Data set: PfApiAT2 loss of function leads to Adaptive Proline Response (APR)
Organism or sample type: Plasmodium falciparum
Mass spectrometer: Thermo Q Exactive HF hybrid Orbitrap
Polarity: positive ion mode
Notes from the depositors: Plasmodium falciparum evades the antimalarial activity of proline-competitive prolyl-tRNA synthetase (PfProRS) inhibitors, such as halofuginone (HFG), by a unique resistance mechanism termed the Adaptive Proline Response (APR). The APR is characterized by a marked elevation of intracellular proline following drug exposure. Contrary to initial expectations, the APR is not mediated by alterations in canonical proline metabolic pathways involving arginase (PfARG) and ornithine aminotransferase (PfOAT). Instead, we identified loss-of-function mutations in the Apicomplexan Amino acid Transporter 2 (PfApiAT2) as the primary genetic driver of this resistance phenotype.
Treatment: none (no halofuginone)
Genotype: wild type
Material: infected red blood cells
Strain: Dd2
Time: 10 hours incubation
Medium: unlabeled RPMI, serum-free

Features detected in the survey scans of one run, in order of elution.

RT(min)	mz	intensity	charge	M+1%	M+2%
13.33	118.086	1.2e6	-	-	-
13.34	129.139	3.4e6	1	8	-
13.35	141.958	1.6e6	1	4	9
13.35	124.087	3.2e5	-	-	-
13.35	279.686	2.0e6	2	32	-
13.35	214.081	4.4e5	-	-	-
13.35	187.218	3.1e5	-	-	-
13.38	129.139	3.5e6	-	-	-
13.38	202.216	2.4e6	-	-	-
13.38	144.982	5.2e5	-	-	-
13.38	83.060	3.2e5	-	-	-
13.38	217.107	5.3e5	-	-	-
13.39	118.086	1.2e6	-	-	-
13.40	125.986	9.6e5	-	-	-
13.41	186.213	6.4e5	-	-	-
13.41	187.218	3.1e5	-	-	-
13.42	118.086	1.2e6	-	-	-
13.42	214.099	4.2e5	-	-	-
13.42	143.997	3.7e5	-	-	-
13.42	118.065	8.2e5	-	-	-
13.47	187.218	2.8e5	-	-	-
13.47	118.086	1.2e6	-	-	-
13.48	216.096	3.0e5	1	16	-
13.48	187.218	2.8e5	-	-	-
13.49	72.081	9.6e5	-	-	-
13.53	129.139	3.3e6	-	-	-
13.53	125.986	1.0e6	1	4	-
13.53	72.081	9.9e5	-	-	-
13.53	188.228	6.9e5	-	-	-
13.54	214.100	4.2e5	-	-	-
13.54	187.218	2.9e5	-	-	-
13.54	75.100	6.5e5	-	-	-
13.54	118.086	1.1e6	-	-	-
13.54	118.065	8.1e5	-	-	-
13.57	124.087	3.5e5	-	-	-
13.58	203.223	2.0e6	1	12	-
13.58	125.986	1.0e6	-	-	-
13.58	158.154	4.1e5	-	-	-
13.58	129.139	3.2e6	-	-	-
13.58	186.213	5.8e5	-	-	-
13.58	187.218	2.7e5	1	17	-
13.59	129.139	3.0e6	-	-	-
13.61	187.218	2.8e5	-	-	-
13.62	75.100	6.9e5	-	-	-
13.63	187.218	2.8e5	-	-	-
13.66	75.100	5.0e5	-	-	-
13.71	798.314	3.2e5	-	-	-
13.72	214.081	3.6e5	-	-	-
13.73	799.472	3.5e5	-	-	-
13.74	759.599	2.7e5	-	-	-
13.75	799.417	3.4e5	-	-	-
13.75	728.954	2.8e5	-	-	-
13.75	756.446	3.1e5	-	-	-
13.76	759.450	3.0e5	-	-	-
13.76	728.860	2.7e5	-	-	-
13.77	798.155	3.8e5	1	40	-
13.77	758.597	3.4e5	-	-	-
13.77	794.103	2.8e5	-	-	-
13.78	798.366	4.8e5	-	-	-
13.78	689.544	3.4e5	-	-	-
13.78	794.271	3.1e5	-	-	-
13.79	765.452	3.4e5	-	-	-
13.80	798.101	4.3e5	-	-	-
13.80	796.736	4.2e5	-	-	-
13.80	689.636	3.8e5	-	-	-
13.80	794.262	3.2e5	-	-	-
13.80	793.206	2.9e5	-	-	-
13.81	631.376	3.5e5	-	-	-
13.81	796.049	3.3e5	-	-	-
13.81	795.523	2.8e5	-	-	-
13.81	686.543	2.8e5	-	-	-
13.81	794.627	2.8e5	-	-	-
13.81	759.550	2.8e5	-	-	-
13.82	758.448	5.6e5	-	-	-
13.82	797.524	4.3e5	-	-	-
13.82	756.734	3.2e5	-	-	-
13.82	795.578	5.2e5	-	-	-
13.82	722.239	4.5e5	-	-	-
13.82	794.162	4.4e5	-	-	-
13.82	756.898	4.1e5	-	-	-
13.82	799.312	3.5e5	-	-	-
13.82	754.247	3.2e5	-	-	-
13.82	754.596	2.9e5	2	148	-
13.82	720.954	2.8e5	-	-	-
13.82	755.850	2.7e5	-	-	-
13.83	798.261	4.1e5	1	58	-
13.83	754.998	3.9e5	-	-	-
13.83	796.525	3.2e5	-	-	-
13.83	758.549	4.7e5	-	-	-
13.83	798.526	4.2e5	-	-	-
13.83	799.472	3.7e5	-	-	-
13.83	719.095	3.1e5	-	-	-
13.83	722.619	2.9e5	-	-	-
13.84	759.401	5.0e5	1	40	-
13.84	757.699	4.1e5	-	-	-
13.84	688.865	4.0e5	-	-	-
13.84	754.494	3.9e5	-	-	-
13.84	719.140	3.2e5	-	-	-
13.84	756.049	3.0e5	-	-	-
13.84	718.569	3.8e5	-	-	-
